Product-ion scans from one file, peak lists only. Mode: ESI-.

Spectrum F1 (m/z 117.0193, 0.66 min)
43.9989,13; 73.0295,100; 99.0088,10; 117.0197,51

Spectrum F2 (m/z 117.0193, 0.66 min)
73.0296,100; 117.0196,60

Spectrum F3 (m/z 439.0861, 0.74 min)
78.9589,9; 96.9601,100; 96.9695,92; 202.0788,13; 439.0842,28

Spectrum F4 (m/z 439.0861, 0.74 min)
96.9601,100; 96.9695,76; 202.0788,12; 439.0842,33

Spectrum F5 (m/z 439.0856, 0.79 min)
78.9591,7; 96.9602,100; 96.9696,90; 202.0788,11; 439.0847,36

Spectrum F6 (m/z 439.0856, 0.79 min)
78.9591,7; 96.9602,100; 96.9696,95; 202.0788,11; 439.0845,36

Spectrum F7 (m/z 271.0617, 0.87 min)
271.0617,100

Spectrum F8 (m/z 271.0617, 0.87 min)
95.0166,3; 139.0195,100; 202.0788,8; 271.0619,44

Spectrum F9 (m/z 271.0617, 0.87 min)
139.0194,100; 271.0616,40

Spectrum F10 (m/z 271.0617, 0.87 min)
139.0195,100; 271.0618,40

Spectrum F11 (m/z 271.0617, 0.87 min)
139.0194,100; 271.0616,41

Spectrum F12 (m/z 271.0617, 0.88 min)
139.0194,56; 202.0788,7; 271.0616,100

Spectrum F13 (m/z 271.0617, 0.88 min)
139.0194,57; 202.0788,10; 271.0617,100

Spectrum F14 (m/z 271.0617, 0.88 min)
139.0195,59; 271.0620,100

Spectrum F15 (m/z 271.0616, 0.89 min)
139.0195,57; 202.0788,11; 271.0618,100

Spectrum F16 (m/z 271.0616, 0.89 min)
139.0196,56; 202.0788,8; 271.0620,100

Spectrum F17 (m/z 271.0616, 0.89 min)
139.0195,58; 271.0620,100

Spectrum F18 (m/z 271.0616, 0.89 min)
139.0194,58; 271.0617,100

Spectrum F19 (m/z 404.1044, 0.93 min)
61.9885,100; 111.0089,6; 191.0198,19; 202.0788,7; 404.1044,15

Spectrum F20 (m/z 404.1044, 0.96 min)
404.1044,100

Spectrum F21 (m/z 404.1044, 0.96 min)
61.9884,100; 96.9601,4; 111.0087,6; 191.0196,19; 202.0788,9; 404.1038,14

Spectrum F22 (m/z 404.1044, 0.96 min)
61.9884,100; 96.9601,5; 111.0087,9; 191.0197,26; 202.0788,10; 404.1041,14

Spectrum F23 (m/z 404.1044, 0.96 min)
61.9884,100; 191.0198,12; 202.0788,11; 404.1044,13

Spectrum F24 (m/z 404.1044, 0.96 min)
61.9884,100; 191.0198,9; 202.0788,10; 404.1044,13

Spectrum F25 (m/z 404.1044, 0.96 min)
61.9884,100; 191.0197,6; 202.0788,9; 404.1047,11

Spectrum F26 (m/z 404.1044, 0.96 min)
61.9885,100; 202.0788,9; 404.1046,13

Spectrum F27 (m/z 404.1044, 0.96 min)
61.9884,100; 202.0788,7; 404.1046,10

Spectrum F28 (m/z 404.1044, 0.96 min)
61.9884,100; 202.0788,9; 404.1043,11

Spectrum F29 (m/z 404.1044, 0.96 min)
61.9885,100; 202.0788,12; 404.1048,11

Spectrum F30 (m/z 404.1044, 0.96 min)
61.9884,100; 404.1046,13

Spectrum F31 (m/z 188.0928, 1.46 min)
142.0873,23; 188.0927,100

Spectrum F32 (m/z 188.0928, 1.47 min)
188.0928,100

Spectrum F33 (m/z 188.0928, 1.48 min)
142.0873,25; 188.0927,100

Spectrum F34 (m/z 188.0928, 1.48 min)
142.0874,24; 188.0928,100

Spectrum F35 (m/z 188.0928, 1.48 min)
142.0874,25; 188.0928,100

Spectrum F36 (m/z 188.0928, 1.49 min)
142.0874,25; 188.0928,100

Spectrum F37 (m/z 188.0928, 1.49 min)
142.0874,22; 188.0929,100

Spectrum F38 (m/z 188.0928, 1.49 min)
188.0928,100

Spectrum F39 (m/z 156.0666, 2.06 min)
69.0346,7; 156.0668,100

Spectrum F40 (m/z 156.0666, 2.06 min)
114.0562,28; 156.0668,100

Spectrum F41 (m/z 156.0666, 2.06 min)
69.0346,4; 156.0669,100

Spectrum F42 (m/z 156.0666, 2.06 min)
114.0562,25; 156.0668,100

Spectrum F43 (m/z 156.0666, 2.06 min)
114.0561,16; 156.0667,100

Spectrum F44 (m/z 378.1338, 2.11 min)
143.0462,24; 272.0887,20; 378.1340,100

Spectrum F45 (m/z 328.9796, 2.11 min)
249.0224,21; 328.9794,100

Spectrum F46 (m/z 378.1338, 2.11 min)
143.0462,23; 378.1339,100

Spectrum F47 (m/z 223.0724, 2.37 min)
219.0815,9; 223.0724,100

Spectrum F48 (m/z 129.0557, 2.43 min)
85.0295,8; 129.0558,100

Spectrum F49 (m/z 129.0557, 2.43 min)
85.0295,9; 129.0558,100

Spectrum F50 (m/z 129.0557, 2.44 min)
85.0295,21; 129.0559,100

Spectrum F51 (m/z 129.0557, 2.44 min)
85.0295,8; 129.0559,100

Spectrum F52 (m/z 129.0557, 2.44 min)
85.0295,12; 129.0558,100

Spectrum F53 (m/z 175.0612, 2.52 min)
175.0612,100

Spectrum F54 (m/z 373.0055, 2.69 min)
171.9835,25; 248.0147,36; 251.0019,89; 373.0055,100

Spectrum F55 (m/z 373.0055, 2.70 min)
373.0055,100

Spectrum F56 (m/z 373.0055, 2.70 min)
171.9836,22; 248.0149,55; 251.0020,88; 354.9950,21; 373.0056,100

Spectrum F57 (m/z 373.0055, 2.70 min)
171.9837,26; 202.0788,18; 251.0020,96; 354.9948,20; 373.0058,100

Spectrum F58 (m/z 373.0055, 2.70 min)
202.0788,7; 248.0146,11; 251.0020,7; 327.0003,12; 328.9978,7; 354.9951,16; 373.0057,100

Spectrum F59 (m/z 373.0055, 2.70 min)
248.0147,9; 251.0020,9; 327.0004,12; 354.9950,18; 373.0058,100

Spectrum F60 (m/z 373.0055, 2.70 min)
202.0788,9; 251.0021,10; 327.0004,11; 328.9976,8; 354.9950,17; 373.0057,100
